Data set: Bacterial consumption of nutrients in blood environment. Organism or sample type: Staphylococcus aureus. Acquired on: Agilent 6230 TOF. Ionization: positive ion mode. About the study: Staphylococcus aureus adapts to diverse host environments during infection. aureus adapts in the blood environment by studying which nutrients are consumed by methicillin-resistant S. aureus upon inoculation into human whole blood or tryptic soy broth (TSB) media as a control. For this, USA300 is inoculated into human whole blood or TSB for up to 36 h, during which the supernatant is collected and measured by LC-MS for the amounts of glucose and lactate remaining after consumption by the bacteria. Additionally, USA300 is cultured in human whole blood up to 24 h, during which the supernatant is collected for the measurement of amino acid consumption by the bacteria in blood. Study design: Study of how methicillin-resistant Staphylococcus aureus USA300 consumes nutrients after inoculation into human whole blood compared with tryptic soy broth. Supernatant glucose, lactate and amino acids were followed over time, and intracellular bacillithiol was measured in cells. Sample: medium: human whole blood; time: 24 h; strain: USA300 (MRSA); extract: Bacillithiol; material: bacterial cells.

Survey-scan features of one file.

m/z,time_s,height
397.228,247,1.0e4
673.321,247,9.7e3
481.275,247,9.6e3
356.289,247,9.1e3
423.229,247,8.7e3
527.159,248,1.9e4
185.160,248,1.8e4
168.122,249,1.8e4
182.120,249,1.2e4
57.020,250,3.8e4
241.225,250,2.0e4
540.213,250,1.4e4
395.360,250,1.3e4
128.074,250,1.1e4
189.206,250,1.1e4
578.391,250,8.9e3
1085.470,250,7.9e3
809.588,251,2.5e4
491.000,251,9.0e3
788.554,251,8.9e3
190.081,251,8.7e3
140.031,251,8.4e3
449.349,252,9.5e3
458.372,252,8.9e3
496.420,252,8.9e3
240.230,252,8.7e3
828.548,252,8.6e3
439.385,252,8.3e3
87.055,253,3.1e4
172.188,253,2.6e4
258.118,253,8.3e3
808.584,254,5.2e4
453.216,254,1.2e4
296.145,254,1.1e4
210.122,254,8.9e3
483.407,254,8.8e3
539.363,254,8.6e3
295.291,255,2.0e4
349.182,255,1.5e4
458.377,255,1.1e4
69.045,256,2.6e4
620.407,256,1.6e4
229.145,256,1.0e4
183.164,257,5.0e4
371.041,257,3.9e4
468.393,257,1.1e4
528.416,257,8.8e3
312.229,257,8.0e3
300.286,258,1.2e4
293.177,258,1.0e4
151.091,259,3.4e4
425.356,259,1.2e4
766.566,260,1.7e4
263.155,260,1.4e4
472.342,261,1.1e4
141.092,261,8.8e3
556.443,261,8.4e3
804.553,262,4.1e4
820.532,262,2.0e4
188.078,262,1.4e4
296.148,262,8.6e3
371.280,262,8.4e3
788.565,262,8.4e3
497.278,262,8.4e3
553.156,262,7.9e3
614.489,263,1.5e4
387.013,263,1.1e4
90.091,265,1.8e4
298.105,265,9.2e3
283.056,266,2.3e4
245.098,266,2.0e4
794.600,266,1.6e4
308.109,266,1.4e4
756.555,266,1.3e4
293.172,266,8.6e3
267.082,267,4.2e4
318.208,267,1.0e4
511.173,267,8.7e3
369.260,268,1.3e4
822.544,270,1.4e4
413.316,270,1.3e4
319.235,270,9.7e3
438.382,271,2.9e4
271.101,271,1.6e4
878.524,271,1.1e4
174.089,272,8.2e3
295.209,273,9.6e3
526.435,274,2.9e4
394.250,274,1.5e4
174.144,274,8.2e3
186.060,275,2.6e4
393.252,275,2.1e4
834.583,275,1.1e4
795.593,275,8.1e3
732.554,276,1.3e4
817.623,276,1.2e4
491.304,276,1.2e4
210.122,276,1.0e4
470.367,276,9.1e3
848.556,276,9.0e3
742.570,276,9.0e3
371.274,276,8.9e3
818.616,276,8.2e3
796.530,277,5.2e4
657.324,277,2.6e4
768.583,277,1.6e4
464.350,277,1.2e4
722.505,277,9.9e3
565.369,277,9.8e3
790.576,277,9.3e3
356.291,277,9.1e3
772.594,277,8.3e3
810.599,278,4.9e4
272.261,278,2.8e4
155.054,278,2.6e4
798.541,278,2.0e4
385.166,278,1.1e4
833.590,278,1.0e4
151.094,278,8.5e3
568.190,278,8.3e3
141.136,278,8.1e3
793.580,278,8.1e3
514.139,279,8.9e3
430.322,279,8.6e3
466.337,279,8.6e3
111.065,280,3.4e4
539.387,280,1.3e4
587.551,280,1.3e4
114.082,280,1.1e4
514.142,280,1.0e4
314.226,281,8.0e3
399.250,282,1.2e4
169.094,282,1.1e4
541.245,282,1.0e4
458.369,282,8.7e3
475.106,282,8.3e3
497.269,283,9.5e3
174.084,283,8.9e3
135.116,284,1.0e4
388.262,284,8.3e3
318.235,284,8.1e3
178.126,285,3.3e4
293.174,285,9.8e3
222.122,285,8.2e3
832.584,286,1.8e4
238.042,286,1.7e4
193.083,286,1.5e4
539.394,286,1.4e4
341.263,286,1.1e4
130.088,286,9.3e3
781.257,287,5.3e4
662.221,287,4.4e4
657.206,287,4.0e4
676.235,287,3.5e4
674.217,287,3.3e4
309.138,287,3.0e4
883.275,287,2.9e4
884.274,287,2.6e4
771.172,287,1.9e4
820.269,287,1.5e4
422.305,287,1.4e4
1024.352,287,1.4e4
953.511,287,1.4e4
238.044,287,1.4e4
1074.470,287,1.3e4
968.290,287,1.3e4
747.276,287,9.3e3
964.304,287,9.1e3
224.063,287,9.0e3
286.213,287,8.8e3
897.452,287,8.3e3
824.304,287,7.9e3
684.168,288,3.8e4
326.152,288,2.1e4
136.119,288,1.1e4
882.280,288,8.4e3
749.297,289,1.2e4
80.991,290,1.1e4
322.197,290,1.1e4
421.241,290,9.8e3
431.239,290,8.3e3
464.352,290,8.3e3
538.393,291,3.9e4
197.121,291,2.6e4
419.160,291,1.4e4
131.962,291,1.2e4
407.338,291,1.0e4
418.048,291,9.2e3
319.237,291,8.1e3
146.981,292,3.3e4
355.285,293,3.0e4
560.524,293,1.7e4
328.287,293,1.5e4
218.079,293,1.4e4
293.174,293,9.3e3
440.234,294,2.8e4
132.002,294,1.9e4
416.050,294,1.6e4
341.266,294,1.2e4
364.071,294,1.1e4
